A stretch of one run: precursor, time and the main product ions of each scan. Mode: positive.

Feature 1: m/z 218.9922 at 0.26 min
80.934 17
82.932 48
85.013 24
90.963 100
150.909 12
159.006 13
159.036 31
160.011 35
162.023 67
218.991 24

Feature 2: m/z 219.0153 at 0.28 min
80.942 20
82.940 50
85.006 18
85.023 80
90.972 61
144.095 21
159.047 31
161.010 61
162.043 100
163.045 18

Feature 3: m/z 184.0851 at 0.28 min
91.050 4
125.015 100
126.018 9
137.071 5
143.023 11
184.085 75

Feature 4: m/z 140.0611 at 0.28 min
80.944 26
80.989 1
82.941 5
96.073 11
114.083 2
138.048 1
140.061 100

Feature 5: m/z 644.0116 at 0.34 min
162.051 5
164.919 14
176.066 12
191.039 7
191.078 4
203.054 27
226.044 12
233.051 4
350.897 4
644.013 100

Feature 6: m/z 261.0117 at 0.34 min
80.948 74
82.945 22
86.097 4
114.093 4
135.004 7
142.080 3
149.014 6
203.053 100
216.125 5
244.113 6

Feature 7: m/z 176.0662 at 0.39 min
97.075 4
100.068 4
100.991 4
116.086 8
118.088 6
133.925 4
158.095 6
159.074 9
166.155 6
176.066 100

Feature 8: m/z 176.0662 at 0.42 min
83.010 6
92.905 10
106.951 7
116.069 17
116.995 7
130.102 7
133.925 6
157.106 11
159.079 14
176.065 100

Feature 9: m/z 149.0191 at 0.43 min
80.948 19
85.081 8
87.025 11
103.040 9
103.054 18
104.052 26
120.981 9
130.053 9
133.033 21
149.019 100

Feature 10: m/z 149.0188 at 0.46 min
80.950 18
84.045 13
84.962 8
102.091 16
104.053 13
130.054 7
131.057 12
133.036 8
147.110 7
149.018 100

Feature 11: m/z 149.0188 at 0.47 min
80.949 8
84.960 6
90.972 6
102.057 12
104.053 18
104.992 7
131.051 5
133.033 9
134.037 6
149.017 100

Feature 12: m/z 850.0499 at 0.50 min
203.056 23
210.047 19
213.003 12
248.910 15
256.819 11
554.046 12
807.996 100
809.013 19
810.028 16
850.050 24

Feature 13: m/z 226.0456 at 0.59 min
84.959 14
120.083 36
129.052 23
132.107 13
148.892 11
150.097 11
160.961 11
166.089 67
207.011 19
226.047 100

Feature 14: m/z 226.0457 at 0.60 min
86.099 9
103.052 10
127.031 13
129.055 11
142.037 8
166.089 24
206.970 7
207.019 6
207.144 8
226.047 100

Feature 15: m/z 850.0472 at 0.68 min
96.922 10
227.932 19
230.925 10
448.079 8
655.964 10
655.987 9
675.986 14
714.981 9
807.996 100
809.019 26

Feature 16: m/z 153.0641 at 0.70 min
92.904 6
93.037 6
95.016 8
108.916 7
122.099 6
125.060 8
135.929 6
136.038 16
142.040 7
153.066 100

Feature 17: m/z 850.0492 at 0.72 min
149.019 9
175.987 11
176.066 8
203.053 11
210.051 9
319.933 13
675.993 12
808.002 100
809.002 23
850.040 24

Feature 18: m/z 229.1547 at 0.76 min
111.972 10
113.964 9
126.092 8
141.947 8
142.085 19
168.054 9
186.094 9
200.034 8
213.140 7
229.156 100

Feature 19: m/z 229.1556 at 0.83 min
100.079 6
121.078 6
128.032 5
142.086 12
142.996 6
156.090 6
184.096 10
191.023 6
213.187 7
229.157 100

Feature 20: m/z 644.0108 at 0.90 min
187.029 4
219.800 4
278.911 5
319.954 5
393.013 4
415.102 5
464.549 7
476.713 4
503.938 4
644.010 100

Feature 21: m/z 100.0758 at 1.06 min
98.985 12
99.055 13
100.075 100
100.111 9

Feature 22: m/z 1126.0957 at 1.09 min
146.059 10
188.072 65
189.075 17
203.054 22
205.099 100
206.097 21
209.092 15
249.061 11
922.012 22
943.987 27

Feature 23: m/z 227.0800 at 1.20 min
120.054 6
120.080 100
121.085 7
149.064 6
163.973 7
166.086 61
167.057 7
167.084 12
195.083 7
203.023 7

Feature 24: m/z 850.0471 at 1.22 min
208.965 9
227.927 9
246.923 12
319.939 9
543.951 9
644.016 10
675.966 26
676.012 15
808.004 100
808.999 19

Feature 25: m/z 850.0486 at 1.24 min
203.048 10
227.929 8
254.977 9
319.939 11
391.932 8
675.987 12
676.019 8
696.002 8
808.001 100
809.016 19

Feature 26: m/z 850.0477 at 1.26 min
203.055 12
230.924 10
248.920 15
317.919 12
319.933 15
653.071 11
676.002 12
807.999 100
809.010 22
850.051 20

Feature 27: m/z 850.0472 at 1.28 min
129.969 8
228.911 11
323.972 8
513.991 9
552.904 8
673.123 8
685.368 8
808.001 100
809.015 17
850.045 18

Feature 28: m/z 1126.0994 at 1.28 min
118.066 16
146.060 26
188.071 100
203.058 26
204.045 10
205.097 78
206.101 10
922.008 57
923.012 20
943.981 26

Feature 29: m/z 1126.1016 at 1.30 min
146.059 12
188.070 75
189.073 20
203.058 22
205.099 100
206.107 10
722.000 8
921.931 8
922.006 42
943.985 8

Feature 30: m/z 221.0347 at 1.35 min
85.027 16
86.971 18
95.080 17
118.943 100
135.948 17
145.050 22
167.048 15
175.094 20
193.036 17
221.034 41

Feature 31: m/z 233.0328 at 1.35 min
84.960 71
85.029 67
125.985 95
143.998 100
163.006 23
181.041 36
190.967 21
193.001 32
194.007 38
208.978 19

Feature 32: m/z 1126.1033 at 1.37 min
188.071 100
189.068 12
203.052 17
205.098 71
206.105 22
429.085 7
789.966 9
922.013 37
923.010 11
943.983 17

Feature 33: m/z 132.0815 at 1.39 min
84.960 12
86.097 100
90.056 12
95.045 14
100.039 7
132.080 63

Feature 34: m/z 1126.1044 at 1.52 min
146.059 13
188.073 100
203.047 20
205.098 85
206.099 12
677.981 7
922.003 28
943.990 15
948.602 8
950.879 9

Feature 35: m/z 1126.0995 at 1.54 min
146.061 26
188.074 65
189.077 16
203.055 33
205.097 100
545.973 10
677.977 15
922.004 39
923.016 17
944.012 13

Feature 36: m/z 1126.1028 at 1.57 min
132.084 8
188.070 86
203.053 11
205.097 100
206.102 11
208.967 8
318.990 9
812.822 7
914.018 7
922.005 34

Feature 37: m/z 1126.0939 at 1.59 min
130.066 7
146.059 22
188.072 57
203.051 14
205.097 100
206.102 8
543.957 9
922.012 46
940.697 7
943.974 10

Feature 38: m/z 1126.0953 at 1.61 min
118.062 16
146.061 61
159.092 14
188.070 100
192.064 11
203.049 10
205.099 79
209.085 13
922.008 45
1006.961 10

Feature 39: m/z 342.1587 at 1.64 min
110.072 100
115.039 17
156.070 18
181.005 19
210.018 19
237.004 17
272.915 22
281.142 22
281.219 21
335.129 16

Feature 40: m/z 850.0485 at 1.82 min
171.999 9
202.932 8
245.924 7
638.949 7
675.983 7
807.776 10
808.004 100
809.011 21
810.011 8
850.057 8

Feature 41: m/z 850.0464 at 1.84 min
175.040 7
362.052 9
437.933 7
454.916 8
591.943 11
635.971 7
676.975 7
807.883 8
808.001 100
809.008 21

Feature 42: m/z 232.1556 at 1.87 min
84.961 15
85.027 32
102.972 14
113.062 10
125.987 9
143.999 18
157.990 11
163.030 14
205.036 13
232.155 100

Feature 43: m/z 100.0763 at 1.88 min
83.047 13
88.026 19
100.077 100

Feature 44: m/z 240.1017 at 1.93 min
137.025 11
141.960 17
158.973 10
162.053 13
165.005 12
196.113 11
212.099 11
213.065 16
221.144 16
240.102 100

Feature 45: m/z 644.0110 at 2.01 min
132.043 15
227.088 44
302.833 16
324.868 14
329.826 18
388.727 14
426.114 14
465.049 15
490.049 14
644.012 100

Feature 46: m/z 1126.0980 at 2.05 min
146.061 26
159.089 8
175.034 8
188.070 91
205.097 100
206.100 9
227.078 8
249.059 12
922.005 35
922.995 8

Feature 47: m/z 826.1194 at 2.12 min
188.070 32
205.099 41
206.101 6
227.929 5
246.914 5
477.996 7
622.029 100
622.142 5
623.033 19
644.012 5

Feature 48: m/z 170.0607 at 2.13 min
88.040 11
105.035 12
116.059 13
136.035 18
137.032 16
151.053 11
155.010 10
155.043 10
163.004 11
170.062 100

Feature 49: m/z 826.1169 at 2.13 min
130.067 6
144.079 6
146.060 8
159.094 5
188.071 39
190.071 6
205.099 50
329.958 6
622.032 100
623.026 20

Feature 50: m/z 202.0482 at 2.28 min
117.069 20
118.066 33
132.080 22
146.060 100
159.089 17
159.969 16
160.942 12
170.059 26
188.074 53
202.050 43

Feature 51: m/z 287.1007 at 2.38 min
115.005 7
123.053 15
142.051 6
150.996 7
194.014 6
199.049 8
220.100 7
228.036 6
269.142 6
287.103 100

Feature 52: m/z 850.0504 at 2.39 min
231.092 8
318.933 11
408.022 8
501.065 10
515.045 8
563.956 11
589.400 9
675.992 10
807.994 100
809.004 19

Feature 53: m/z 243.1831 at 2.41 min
85.027 59
91.056 50
121.034 37
137.062 29
141.959 33
159.968 51
193.145 40
207.141 29
215.154 30
243.185 100

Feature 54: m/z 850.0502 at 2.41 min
164.961 8
167.943 11
336.021 9
499.998 8
513.852 8
563.908 9
573.147 8
807.998 100
808.999 24
850.054 13

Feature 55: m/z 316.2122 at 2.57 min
102.094 35
129.088 16
170.095 33
171.101 53
211.094 31
216.121 79
243.217 17
244.980 24
295.155 17
316.214 100

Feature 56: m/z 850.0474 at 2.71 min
228.915 7
232.987 16
317.939 6
442.993 8
470.953 5
543.962 6
675.965 9
808.004 100
809.001 12
850.041 12

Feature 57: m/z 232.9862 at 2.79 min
107.047 18
125.934 15
130.065 18
139.082 23
157.086 16
165.019 19
186.150 16
188.070 18
221.007 18
232.984 100

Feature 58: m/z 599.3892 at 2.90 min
81.071 13
216.116 26
217.125 13
218.142 16
249.048 14
298.204 16
319.230 15
456.067 13
559.046 13
599.390 100

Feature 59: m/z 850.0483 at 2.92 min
360.049 8
468.004 7
511.217 8
589.708 8
656.062 8
675.983 11
693.997 9
699.861 8
808.004 100
809.004 18

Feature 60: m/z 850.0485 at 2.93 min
185.948 17
246.050 15
317.927 17
431.924 18
512.687 22
659.051 15
675.980 35
742.693 31
807.994 100
808.987 18

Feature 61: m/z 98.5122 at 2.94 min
80.993 18
87.005 100
88.021 19
94.030 23
96.009 34

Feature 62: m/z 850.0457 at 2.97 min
245.935 29
279.092 13
301.073 12
355.970 12
603.292 12
675.984 15
807.892 13
807.996 100
809.898 14
844.538 12

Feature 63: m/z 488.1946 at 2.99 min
209.079 4
210.110 100
279.086 4
301.072 60
302.072 10
334.184 3
363.135 3
409.233 4
486.200 3

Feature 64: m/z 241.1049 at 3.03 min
102.090 11
113.964 11
139.956 16
159.022 13
161.104 13
181.086 15
199.048 14
205.039 12
207.137 11
241.104 100

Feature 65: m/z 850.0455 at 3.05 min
226.912 14
248.912 13
340.869 14
367.913 12
516.228 12
646.046 14
675.984 23
705.672 12
740.036 17
807.994 100

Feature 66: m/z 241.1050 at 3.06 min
113.101 12
130.067 16
135.081 14
146.966 15
170.074 11
190.989 11
201.008 25
209.118 12
223.090 13
241.106 100

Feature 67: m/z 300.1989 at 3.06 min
89.022 13
102.093 41
145.055 20
147.081 12
159.065 14
169.087 13
193.139 100
194.148 16
216.127 47
300.199 76

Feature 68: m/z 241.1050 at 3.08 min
84.083 7
113.966 12
144.079 7
156.144 8
159.034 11
159.969 16
179.061 8
193.127 7
225.078 10
241.106 100

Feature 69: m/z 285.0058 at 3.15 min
117.057 50
143.073 29
144.074 13
169.054 15
223.970 33
225.968 100
265.984 28
266.983 19
267.982 51
268.979 20

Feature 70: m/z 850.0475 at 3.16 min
164.959 10
207.957 10
253.021 9
291.948 13
359.950 12
455.769 10
534.952 10
807.994 100
809.016 24
850.045 11

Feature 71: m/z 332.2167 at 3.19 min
86.096 42
87.097 12
102.096 10
128.111 9
161.024 8
173.130 74
174.133 29
175.041 8
201.124 100
253.267 9

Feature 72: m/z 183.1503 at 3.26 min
97.968 38
120.957 22
130.964 26
141.959 66
148.979 28
156.138 100
159.971 79
167.120 25
177.985 30
183.149 87

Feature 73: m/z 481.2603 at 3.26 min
89.049 9
101.061 9
129.102 8
184.945 8
227.111 8
311.066 9
320.013 9
353.066 9
381.040 9
481.262 100

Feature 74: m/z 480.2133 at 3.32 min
166.090 26
184.078 17
194.086 18
203.066 22
227.113 16
268.120 16
285.122 27
287.116 17
374.185 18
480.213 100

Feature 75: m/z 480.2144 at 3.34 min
137.067 14
171.096 17
196.108 14
203.086 13
267.117 14
285.127 20
301.130 13
347.103 14
368.202 14
480.214 100

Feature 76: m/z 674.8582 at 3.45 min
86.096 24
110.073 30
143.079 17
153.063 17
245.088 18
259.162 17
365.670 19
501.031 19
572.089 18
674.861 100

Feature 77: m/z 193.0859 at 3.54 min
119.088 26
120.033 15
130.066 22
136.075 16
148.076 100
150.014 24
175.154 17
176.072 41
177.078 17
193.082 53

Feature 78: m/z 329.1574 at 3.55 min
134.028 16
138.067 19
197.086 15
214.069 16
261.834 17
274.213 18
277.009 17
305.021 24
312.981 14
329.155 100

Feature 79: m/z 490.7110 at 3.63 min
110.073 11
165.088 7
241.058 7
268.058 6
328.055 5
363.057 5
420.771 6
434.172 8
482.712 5
490.711 100

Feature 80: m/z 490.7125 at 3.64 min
110.069 14
117.057 4
130.066 4
131.068 5
170.062 4
184.073 7
260.062 5
340.125 5
434.675 8
490.711 100

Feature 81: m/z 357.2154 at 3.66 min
84.082 11
123.118 21
143.095 52
159.063 22
202.108 25
209.076 9
216.125 47
242.139 12
250.156 100
357.216 69

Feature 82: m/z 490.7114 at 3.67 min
110.071 22
159.094 18
169.081 18
200.091 17
242.037 18
345.137 18
397.163 18
434.163 28
467.136 17
490.710 100

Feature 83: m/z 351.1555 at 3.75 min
130.998 28
163.081 19
164.094 26
186.969 15
188.075 16
190.080 20
191.084 17
205.102 48
206.107 17
351.157 100

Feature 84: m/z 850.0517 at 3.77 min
90.054 9
175.988 15
232.924 9
304.027 10
373.131 12
607.320 11
685.809 10
807.998 100
809.001 17
850.052 24

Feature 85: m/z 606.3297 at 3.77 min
86.094 19
146.103 16
245.089 16
288.136 15
324.108 16
396.712 17
435.195 15
486.844 22
532.292 19
606.334 100

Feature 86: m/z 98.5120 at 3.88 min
77.999 26
87.002 100
94.030 18
95.012 19
96.010 29
97.010 16

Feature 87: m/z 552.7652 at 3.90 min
86.097 100
87.100 11
132.101 36
159.091 12
169.075 14
366.159 13
421.665 18
478.714 13
507.498 14
526.998 25

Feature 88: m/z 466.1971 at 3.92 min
86.097 21
189.102 27
265.103 17
267.123 18
389.159 29
404.150 20
446.331 19
449.176 29
464.335 19
466.199 100

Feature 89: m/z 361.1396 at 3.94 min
123.118 25
240.110 26
273.124 48
285.173 27
297.124 34
299.138 44
300.145 30
343.130 28
359.232 33
361.144 100

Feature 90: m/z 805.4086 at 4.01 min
159.092 36
216.101 21
223.096 16
270.118 17
289.142 31
316.137 18
456.192 19
490.286 16
674.309 20
805.416 100

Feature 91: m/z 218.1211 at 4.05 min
86.069 18
86.990 14
126.126 13
155.085 16
157.983 15
163.001 16
172.120 14
193.011 16
201.093 62
218.125 100

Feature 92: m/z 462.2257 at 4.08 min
86.096 23
104.108 55
125.002 15
147.104 17
184.073 92
185.076 17
258.117 18
343.101 19
446.327 19
462.224 100

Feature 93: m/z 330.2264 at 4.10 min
155.060 7
183.092 8
184.114 8
195.097 7
225.067 13
225.103 7
240.091 11
253.092 7
255.113 100
301.118 48

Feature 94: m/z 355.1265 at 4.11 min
156.073 11
184.076 15
205.099 13
279.104 13
306.027 10
323.069 11
323.099 39
324.100 13
353.207 13
355.129 100

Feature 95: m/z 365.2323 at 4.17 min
130.064 22
131.086 23
143.089 19
147.116 32
203.101 22
243.089 20
293.692 19
309.952 19
363.183 22
365.233 100

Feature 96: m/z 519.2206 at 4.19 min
132.103 15
159.117 14
198.020 14
214.043 14
225.077 12
340.144 22
343.185 56
344.201 16
384.981 12
519.223 100

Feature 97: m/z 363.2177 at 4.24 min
84.962 11
86.099 10
123.080 11
163.113 46
164.115 23
202.106 24
279.093 11
300.128 10
329.150 12
363.214 100

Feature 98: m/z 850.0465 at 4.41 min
80.947 11
237.942 11
248.917 19
317.944 16
392.195 10
543.959 14
675.989 27
807.996 100
808.992 29
850.034 11

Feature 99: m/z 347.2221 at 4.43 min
143.090 52
152.035 34
161.093 57
206.108 34
225.159 40
227.106 35
237.114 46
255.112 99
287.020 36
329.216 100

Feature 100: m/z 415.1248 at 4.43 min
107.085 10
181.086 100
182.089 17
185.101 17
230.100 10
309.082 11
351.102 23
355.095 20
397.112 10
405.670 10

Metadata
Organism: Homo sapiens
Acquired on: maXis 4G
Preparation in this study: Plasma extracted with the blood plasma SOP; analysed by untargeted LC-MS/MS on a maXis 4G QTOF.
Clinical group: healthy
Material: blood plasma
Project: Nobel twin study blood plasma
Keywords: blood, serum, twins, NAFLD, Cirrhosis
